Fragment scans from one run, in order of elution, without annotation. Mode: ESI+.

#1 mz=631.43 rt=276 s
ProductMz	631.44	513.31	432.32	401.24	393.86	320.23	319.24	314.21	313.21	304.25	214.18	202.13	201.12	183.11	168.10	166.08	165.13	165.10	164.26	154.09	102.09	84.13
norm. int.	115	101	86	235	61	158	190	142	339	59	181	177	999	72	69	103	69	82	59	98	209	59

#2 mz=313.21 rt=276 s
ProductMz	312.93	294.91	276.90	244.21	201.12	185.90	183.11	178.01	173.03	165.10	154.08	138.09	118.07	103.10	102.09	100.04	95.10	94.06	91.37	78.73	74.68	59.92
norm. int.	194	276	324	179	488	198	365	179	183	175	183	313	250	171	999	775	183	216	216	205	198	186

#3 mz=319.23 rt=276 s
ProductMz	221.07	208.88	202.12	201.12	185.11	168.10	167.92	166.11	156.93	154.09	151.10	145.05	142.07	139.10	138.09	127.73	126.05	123.10	102.11	102.09	100.04	92.89
norm. int.	228	213	252	228	213	238	242	310	247	223	218	262	252	218	257	242	262	247	242	999	417	267

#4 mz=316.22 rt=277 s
ProductMz	214.18	202.13	201.12	190.92	184.09	183.11	168.11	165.10	156.11	154.09	146.12	140.07	138.09	137.11	119.12	112.04	110.10	103.10	102.09	100.04	81.94	64.16
norm. int.	94	64	262	49	81	56	83	156	42	107	87	51	99	210	77	142	57	81	999	407	43	46

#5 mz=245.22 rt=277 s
ProductMz	239.94	236.94	234.96	228.21	205.39	203.91	193.06	189.77	182.91	178.41	160.94	156.92	154.10	140.97	119.96	109.10	105.43	104.10	102.09	91.06	83.26	47.23
norm. int.	408	292	387	321	394	365	306	292	335	335	365	321	262	372	292	882	408	284	999	321	262	343

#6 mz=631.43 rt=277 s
ProductMz	631.44	513.33	431.33	402.24	401.24	319.24	314.21	313.21	214.18	203.13	202.13	201.12	184.10	183.11	168.10	165.10	154.09	138.09	137.11	113.10	102.09	100.04
norm. int.	172	61	82	58	223	296	83	216	186	72	132	999	55	76	67	87	129	58	79	57	135	96

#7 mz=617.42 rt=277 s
ProductMz	617.44	513.34	500.28	401.24	388.36	343.87	333.83	313.21	306.22	305.21	287.22	214.18	212.21	201.12	200.59	187.11	176.41	167.10	125.54	109.10	102.09	64.68
norm. int.	196	174	165	274	190	159	149	460	261	361	149	625	159	999	152	152	149	180	162	156	252	187

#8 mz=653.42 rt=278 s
ProductMz	653.42	593.70	564.35	555.33	554.34	553.32	544.93	466.27	449.83	446.11	424.26	355.20	337.97	323.12	224.11	201.11	195.09	150.08	140.54	123.38	123.01	94.64
norm. int.	999	383	438	308	500	500	322	370	390	390	301	315	370	301	424	315	308	301	335	370	438	301

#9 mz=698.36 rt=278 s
ProductMz	698.37	681.34	581.30	580.26	498.25	399.16	381.15	365.15	363.15	353.14	351.13	315.13	256.08	255.04	241.03	239.04	237.03	196.05	156.01	138.64	127.98	60.85
norm. int.	999	239	258	258	372	471	323	232	281	311	372	292	247	292	327	285	315	220	205	232	213	205

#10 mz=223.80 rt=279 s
ProductMz	209.06	201.05	184.97	184.02	181.91	179.11	175.00	174.97	171.02	169.04	168.90	165.03	156.97	152.96	138.96	137.99	115.97	110.99	107.08	97.00	62.98	51.23
norm. int.	333	303	248	248	242	266	297	309	297	291	363	254	309	339	999	345	430	260	309	339	254	254

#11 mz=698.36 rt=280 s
ProductMz	698.37	581.26	580.25	528.32	454.16	398.15	383.15	366.16	339.08	337.13	319.17	319.13	283.15	241.02	221.03	183.11	183.04	152.09	112.96	104.13	72.83	47.52
norm. int.	999	282	341	243	256	371	350	380	406	290	239	248	265	478	235	235	239	248	235	235	235	235

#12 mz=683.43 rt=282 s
ProductMz	683.74	683.42	667.43	666.40	550.31	515.72	484.31	468.27	465.31	383.20	359.17	353.20	341.13	335.13	313.19	299.06	296.12	291.04	258.05	257.06	200.26	96.69
norm. int.	500	999	534	556	545	806	624	613	647	534	556	500	488	488	534	488	534	693	500	522	590	670

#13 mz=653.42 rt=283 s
ProductMz	653.42	610.30	567.34	484.76	479.81	468.32	467.33	457.63	412.83	396.22	368.23	367.21	364.23	355.16	323.20	295.13	280.16	278.19	227.14	191.59	116.45	98.40
norm. int.	999	238	325	274	259	254	583	279	233	269	254	314	233	233	243	238	243	243	233	243	304	254

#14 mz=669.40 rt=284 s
ProductMz	669.41	667.43	567.36	565.34	516.60	508.79	453.28	411.18	401.25	394.17	383.21	345.20	331.19	327.15	323.19	323.15	252.12	223.10	210.10	207.12	88.95	84.54
norm. int.	683	999	207	358	240	291	207	198	253	190	291	194	185	190	228	198	194	198	194	207	215	354

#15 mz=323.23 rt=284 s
ProductMz	290.91	231.95	228.20	201.12	183.11	168.11	165.10	160.13	154.09	142.07	140.07	138.09	137.11	122.10	112.04	109.10	102.09	100.58	100.04	84.43	76.03	49.40
norm. int.	91	101	155	755	121	144	234	144	176	91	124	118	221	124	268	575	999	104	328	88	94	111

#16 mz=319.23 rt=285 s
ProductMz	269.92	228.19	203.93	202.12	201.12	198.93	154.09	149.08	141.11	139.10	136.08	130.36	128.74	117.22	113.04	112.08	112.04	109.10	103.09	102.09	100.04	64.48
norm. int.	312	396	301	571	999	280	507	296	291	275	307	291	301	322	285	275	518	444	444	957	423	333

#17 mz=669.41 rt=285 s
ProductMz	669.60	669.42	667.43	642.76	634.38	606.96	567.33	565.32	483.32	467.01	446.19	411.19	401.19	376.98	368.23	353.18	336.22	239.08	223.11	199.05	155.12	146.74
norm. int.	179	944	999	166	192	195	275	166	202	199	163	183	224	166	166	166	192	186	183	163	163	183

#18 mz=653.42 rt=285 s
ProductMz	653.49	653.42	568.34	567.34	504.85	468.32	467.32	423.33	407.26	367.22	365.17	349.22	324.21	320.00	267.20	265.15	224.10	223.11	167.10	167.06	166.06	136.08
norm. int.	187	999	189	797	123	163	348	112	125	180	112	150	191	123	359	112	145	152	117	125	117	112

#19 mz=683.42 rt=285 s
ProductMz	683.42	653.45	647.67	598.76	566.31	565.32	538.33	504.84	498.79	494.25	483.31	425.20	424.21	418.19	366.23	345.16	340.22	311.10	267.16	264.60	257.09	257.05
norm. int.	999	171	150	141	147	221	256	144	147	144	147	224	144	141	141	147	144	141	150	150	147	159

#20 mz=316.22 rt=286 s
ProductMz	228.20	201.12	187.11	184.10	183.11	168.10	165.10	154.08	140.07	138.09	137.11	136.08	124.07	120.08	112.07	112.04	110.11	109.10	107.09	102.15	102.09	100.04
norm. int.	116	303	53	74	74	130	130	85	59	100	79	59	49	103	74	103	76	304	89	53	999	252

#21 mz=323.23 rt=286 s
ProductMz	319.23	228.20	202.13	201.12	184.10	183.11	168.10	166.09	165.10	154.09	142.07	140.10	138.09	137.11	136.08	122.10	119.12	112.04	109.10	103.10	102.09	100.04
norm. int.	69	98	56	562	110	61	70	44	222	217	84	49	196	84	46	134	45	97	316	95	999	360

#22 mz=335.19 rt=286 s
ProductMz	299.21	295.91	294.90	257.08	239.07	237.08	229.19	204.12	201.12	201.08	195.05	193.07	173.08	167.05	166.06	157.01	146.59	143.56	137.99	134.56	122.06	100.04
norm. int.	285	419	435	569	999	311	306	285	494	285	317	387	285	285	290	285	306	295	317	306	295	322

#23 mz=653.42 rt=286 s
ProductMz	653.42	569.35	568.34	567.34	566.30	468.33	467.32	424.22	423.22	367.22	366.15	364.22	323.19	323.12	267.20	252.13	251.15	240.11	229.58	225.12	223.11	166.04
norm. int.	999	102	432	776	101	96	331	171	148	337	165	108	133	104	187	124	161	139	102	117	223	107

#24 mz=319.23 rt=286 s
ProductMz	278.55	201.12	195.08	187.11	165.10	154.09	153.95	140.08	139.09	138.09	137.11	120.08	119.12	112.04	111.11	110.11	109.10	103.10	102.09	100.04	78.16	56.89
norm. int.	264	381	255	322	677	470	237	237	358	452	443	287	282	237	246	426	721	394	981	999	327	260

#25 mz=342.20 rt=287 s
ProductMz	298.89	275.09	257.08	243.14	242.63	241.08	240.08	239.07	234.63	200.05	195.08	192.59	184.07	179.05	160.01	158.01	156.09	156.03	150.10	137.99	112.04	102.09
norm. int.	373	400	913	386	400	493	999	966	386	473	460	400	393	386	400	380	420	380	373	633	446	366

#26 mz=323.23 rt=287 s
ProductMz	228.20	202.13	201.12	184.09	183.11	168.10	166.11	166.09	165.10	160.13	155.08	154.09	140.10	140.07	138.09	137.11	120.08	112.04	109.10	103.10	102.09	100.04
norm. int.	125	61	436	83	100	66	31	43	136	58	50	102	57	81	181	193	70	100	240	46	999	256

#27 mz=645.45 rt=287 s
ProductMz	645.45	402.24	401.24	328.23	327.23	320.23	319.23	283.13	229.20	228.20	202.13	201.12	184.10	183.11	165.10	154.09	138.09	137.11	109.10	102.09	100.04
norm. int.	165	66	217	53	272	46	199	39	41	175	94	999	55	65	83	71	39	54	42	94	62

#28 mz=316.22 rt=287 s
ProductMz	228.20	202.13	201.12	184.10	183.12	170.07	168.10	165.13	165.10	154.09	140.07	138.09	137.11	132.03	112.04	109.10	103.09	102.09	100.04	95.85	93.49	51.53
norm. int.	217	113	415	116	203	148	264	102	137	193	181	299	123	109	235	193	160	999	320	132	127	99

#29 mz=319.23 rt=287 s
ProductMz	272.92	257.08	238.90	223.93	213.41	212.55	203.14	202.14	201.12	184.10	165.10	156.95	137.11	127.11	113.04	112.04	110.06	109.10	102.09	100.04	89.81	73.00
norm. int.	248	200	244	204	212	284	192	204	500	392	208	224	320	200	220	503	208	372	999	284	236	224

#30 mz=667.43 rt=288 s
ProductMz	667.44	568.33	567.33	546.33	536.48	523.31	467.32	423.21	383.19	377.20	367.22	349.20	323.20	267.20	252.13	229.09	223.11	196.12	195.09	181.10	179.12	123.10
norm. int.	999	182	411	79	84	113	147	87	104	92	152	75	119	78	123	121	91	121	74	79	80	105

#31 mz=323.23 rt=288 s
ProductMz	201.12	183.11	169.11	168.10	165.10	155.09	154.09	140.07	138.09	137.11	127.11	122.09	120.08	119.12	112.04	110.06	109.10	103.10	102.09	101.04	100.04	68.57
norm. int.	373	48	51	72	172	44	164	90	81	204	74	61	46	46	178	83	205	90	999	45	362	54

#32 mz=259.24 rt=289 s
ProductMz	253.95	252.78	237.94	236.95	235.94	234.94	229.90	217.93	212.96	212.92	207.08	201.92	200.93	198.93	196.92	196.20	172.90	166.10	153.90	143.97	102.09	87.72
norm. int.	245	302	302	999	283	591	264	251	302	283	251	245	283	509	276	289	308	339	245	289	509	251

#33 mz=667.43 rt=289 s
ProductMz	667.44	568.34	567.34	467.32	428.84	422.34	368.23	367.23	367.08	366.88	366.24	350.18	323.21	323.11	295.18	268.21	267.20	250.20	241.12	210.10	172.18	165.03
norm. int.	999	319	217	322	152	144	149	229	144	185	141	149	211	146	176	152	214	185	141	141	144	158

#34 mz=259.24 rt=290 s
ProductMz	259.05	251.95	237.10	236.95	235.68	230.94	210.92	208.82	197.04	196.91	190.35	166.94	159.12	152.95	123.12	102.09	95.09	88.34	88.12	77.09	74.33	50.68
norm. int.	177	187	184	177	180	163	187	170	236	170	177	180	180	184	288	999	177	229	166	198	177	177

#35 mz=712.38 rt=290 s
ProductMz	712.37	594.28	513.30	512.27	485.67	422.16	411.18	397.18	394.17	391.26	385.21	366.16	355.13	349.77	307.09	255.08	247.04	224.05	202.12	201.81	197.06	119.26
norm. int.	999	249	253	311	210	215	215	349	210	287	215	268	272	244	225	210	258	229	225	225	268	210

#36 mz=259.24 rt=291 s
ProductMz	248.96	236.94	234.95	233.93	224.35	219.95	218.93	218.06	216.94	198.92	180.92	180.90	176.99	136.93	134.95	128.05	124.97	123.12	122.95	121.11	102.09	74.73
norm. int.	128	120	335	135	120	130	162	128	146	128	120	122	130	122	170	130	186	287	128	189	999	135

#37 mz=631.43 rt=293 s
ProductMz	472.80	451.91	436.80	387.22	325.27	305.22	228.20	202.12	201.13	188.11	187.11	184.10	183.06	170.10	154.08	151.09	122.99	114.77	113.59	102.09	100.31	85.20
norm. int.	238	238	259	349	312	476	703	301	645	238	999	301	285	233	254	285	233	248	280	259	233	270

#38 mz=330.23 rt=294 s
ProductMz	308.39	228.88	201.86	201.12	194.92	186.40	172.95	166.08	154.08	142.08	137.11	132.70	123.14	123.12	114.09	112.04	103.10	102.09	100.04	94.26	62.19	51.03
norm. int.	165	159	172	374	181	199	187	169	218	159	181	181	156	264	172	340	279	999	490	172	184	175

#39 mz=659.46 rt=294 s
ProductMz	659.46	600.24	541.36	502.36	443.85	401.23	342.25	341.25	319.23	283.13	277.99	242.21	202.13	201.12	184.09	183.11	165.10	154.09	114.33	102.09	84.19	63.09
norm. int.	282	127	134	115	122	216	240	157	291	186	115	153	165	999	181	139	261	205	141	221	143	129

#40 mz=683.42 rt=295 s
ProductMz	683.42	681.45	622.57	581.35	577.83	564.33	546.09	497.34	482.29	382.25	381.23	335.11	324.22	324.12	282.22	281.23	258.12	257.08	208.11	197.13	122.06	121.68
norm. int.	706	999	364	414	457	378	392	671	357	414	435	364	407	350	350	400	378	535	421	357	364	350

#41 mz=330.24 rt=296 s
ProductMz	319.24	242.22	202.12	201.12	168.10	166.11	165.10	156.10	154.09	140.07	138.09	137.11	124.12	123.12	122.11	119.12	112.04	103.10	102.09	100.04	97.10	96.89
norm. int.	73	82	73	812	67	68	127	82	67	76	175	140	164	244	64	75	230	150	999	331	63	60

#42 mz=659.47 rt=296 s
ProductMz	659.47	542.36	459.35	402.24	401.24	342.25	341.24	320.23	319.23	243.22	242.21	202.13	201.12	184.10	183.11	168.10	165.10	154.09	138.09	137.11	102.09	100.04
norm. int.	217	55	50	56	228	60	321	47	350	45	224	92	999	46	65	62	105	177	64	44	180	47

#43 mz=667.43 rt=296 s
ProductMz	667.44	667.36	661.26	582.35	581.34	516.76	481.33	423.22	420.35	381.23	372.15	367.17	335.22	281.22	280.16	240.11	236.18	225.12	195.09	194.08	167.05	106.06
norm. int.	999	185	206	252	700	206	252	316	245	739	206	206	178	199	174	228	224	256	277	181	203	178

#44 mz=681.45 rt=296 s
ProductMz	681.57	681.45	666.40	665.39	581.36	523.35	497.33	497.31	482.34	481.34	453.25	441.19	423.25	397.24	381.24	367.19	341.21	323.12	295.19	282.10	239.07	174.07
norm. int.	146	999	166	146	335	226	186	192	192	177	189	149	195	312	149	238	149	258	163	172	163	146

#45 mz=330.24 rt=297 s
ProductMz	243.22	202.12	201.12	184.10	183.11	168.10	166.10	165.10	154.08	148.08	140.07	138.09	137.11	123.12	120.08	112.08	112.04	110.06	103.10	102.09	102.06	100.04
norm. int.	50	47	418	49	66	106	60	162	117	58	95	170	143	163	65	67	120	51	55	999	42	326

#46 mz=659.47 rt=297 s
ProductMz	659.47	541.35	402.24	401.24	341.24	320.23	319.23	284.14	283.13	243.22	242.21	202.12	201.12	183.11	166.11	165.10	154.09	138.09	123.12	120.08	102.09	100.04
norm. int.	251	61	45	151	270	46	347	39	61	50	288	177	999	61	46	128	120	81	53	42	95	69

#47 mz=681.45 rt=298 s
ProductMz	681.45	666.38	665.41	597.35	590.22	588.79	582.34	582.25	581.35	579.34	564.66	481.34	480.30	479.32	412.18	410.19	381.24	323.20	319.25	241.10	234.47	180.06
norm. int.	999	203	189	130	122	120	165	153	226	125	132	139	158	139	120	151	236	200	134	189	125	132

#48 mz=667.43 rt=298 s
ProductMz	667.43	583.35	582.35	581.35	559.73	514.23	481.34	443.71	409.23	402.86	393.22	381.23	378.19	353.25	324.20	299.34	265.24	225.14	223.10	196.09	195.08	153.04
norm. int.	999	244	250	407	218	150	231	179	143	143	182	384	143	182	146	163	169	172	143	146	179	179

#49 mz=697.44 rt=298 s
ProductMz	697.44	697.31	695.43	679.42	597.31	579.32	551.35	497.33	480.36	480.30	451.82	421.23	398.29	380.25	365.23	354.22	337.20	257.09	242.12	239.06	138.06	124.00
norm. int.	999	295	539	305	259	285	259	259	316	269	326	259	274	254	305	254	254	264	362	264	285	300

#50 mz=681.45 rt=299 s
ProductMz	681.45	641.43	581.36	579.32	509.38	497.32	496.32	481.33	451.20	450.28	449.25	423.21	389.84	389.65	381.23	336.17	330.24	319.23	281.27	281.22	225.16	180.06
norm. int.	999	179	364	195	169	195	208	248	172	202	192	199	169	179	255	169	179	232	179	407	172	175

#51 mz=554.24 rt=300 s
ProductMz	554.34	554.25	537.24	536.24	522.22	518.23	502.20	501.22	500.21	478.31	449.33	444.87	444.28	406.59	341.24	284.04	238.03	234.27	201.12	146.09	131.07	119.05
norm. int.	175	999	260	314	188	202	170	179	296	157	197	188	197	179	170	170	161	152	184	242	175	246

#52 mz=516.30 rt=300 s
ProductMz	463.28	448.77	337.25	319.24	295.24	248.10	239.17	227.14	225.17	213.16	210.14	179.11	178.06	175.15	171.12	168.40	164.38	154.08	145.10	140.96	133.12	126.03
norm. int.	342	417	493	322	404	322	500	814	315	322	315	335	383	390	472	322	342	370	335	356	322	999

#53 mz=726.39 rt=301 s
ProductMz	726.40	715.96	679.41	609.33	510.26	472.10	454.14	443.20	412.21	409.18	392.14	342.15	335.11	309.08	256.13	255.00	245.05	239.04	227.05	201.12	191.11	127.54
norm. int.	999	333	339	380	321	374	397	310	508	397	315	339	397	356	310	304	526	333	456	350	304	304

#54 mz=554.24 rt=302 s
ProductMz	554.35	554.25	551.32	536.46	518.31	518.22	503.22	500.22	496.80	478.95	453.88	417.90	388.82	379.18	368.97	353.87	350.89	313.21	311.88	212.11	197.09	154.94
norm. int.	294	999	250	189	261	278	189	755	233	200	211	300	283	183	244	244	194	205	333	328	272	178

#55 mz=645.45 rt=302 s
ProductMz	645.45	534.44	533.79	397.36	388.22	387.22	369.21	343.24	341.24	305.22	283.13	243.22	242.21	239.31	201.12	187.11	180.53	154.09	140.07	139.08	110.05	100.04
norm. int.	272	309	288	314	277	628	398	267	837	419	419	282	638	345	727	999	298	298	293	324	324	523

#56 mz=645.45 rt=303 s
ProductMz	522.52	459.36	387.22	341.24	306.23	305.23	283.13	243.21	242.21	201.12	189.09	188.12	187.11	178.76	169.10	154.09	116.05	109.16	101.88	76.48	74.22	51.60
norm. int.	142	171	267	318	149	169	196	296	999	810	137	171	805	149	338	245	135	225	145	147	145	137

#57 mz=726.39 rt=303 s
ProductMz	726.39	701.59	608.30	568.78	550.26	526.30	487.22	475.31	436.22	409.15	393.18	342.14	311.89	303.19	296.08	282.04	269.02	266.06	187.11	181.04	71.30	65.37
norm. int.	999	380	438	361	329	490	419	316	354	322	309	374	400	322	309	367	303	380	406	342	380	380

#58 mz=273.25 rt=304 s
ProductMz	252.96	236.96	233.89	216.97	216.94	212.94	198.93	176.90	166.65	158.94	155.14	155.03	148.08	119.12	113.23	104.61	102.09	95.09	93.07	55.59	54.42	46.52
norm. int.	268	285	290	279	742	301	781	257	262	285	268	352	335	268	257	307	999	486	424	251	385	251

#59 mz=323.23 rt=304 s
ProductMz	245.87	242.26	242.23	227.89	227.06	202.12	201.12	187.10	184.10	178.59	168.11	165.10	140.07	137.14	116.58	112.04	109.08	108.09	102.09	100.04	74.52	62.26
norm. int.	282	245	227	264	236	222	476	338	236	314	236	310	259	227	213	564	231	240	999	301	291	278

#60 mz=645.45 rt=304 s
ProductMz	645.46	487.37	388.23	387.23	355.26	342.24	341.24	339.27	256.22	243.22	242.21	202.12	201.13	190.06	188.14	187.11	187.05	184.10	183.12	140.07	100.04	54.14
norm. int.	573	223	287	422	689	283	235	318	283	287	533	370	999	247	227	879	223	223	223	231	275	259

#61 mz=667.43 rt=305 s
ProductMz	667.45	665.46	581.34	579.41	564.75	501.33	500.80	494.78	475.22	463.67	440.32	393.20	311.20	309.18	283.62	257.09	252.19	239.03	229.12	201.12	122.05	121.09
norm. int.	934	409	584	337	298	350	285	331	337	370	344	402	285	285	285	363	285	298	305	999	285	279

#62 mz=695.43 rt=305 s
ProductMz	695.54	695.42	682.42	611.66	567.32	560.78	511.35	452.24	422.26	370.19	367.22	349.21	325.14	309.21	269.10	212.19	201.12	201.11	200.08	183.11	154.08	148.07
norm. int.	393	999	303	296	296	379	413	407	372	331	475	317	296	407	338	420	317	599	351	420	338	303

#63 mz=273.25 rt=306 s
ProductMz	260.45	257.24	234.95	216.93	212.92	207.89	198.93	194.93	180.92	164.99	131.66	122.73	119.12	102.09	101.99	96.09	95.09	90.63	89.73	77.71	70.65	69.34
norm. int.	165	171	234	216	204	157	420	154	189	139	157	157	151	999	145	154	142	148	157	163	165	165

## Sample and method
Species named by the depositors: Actinomyces
Acquired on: maXis
Title: ICBG Stuffs Upload
Keywords: proteomics
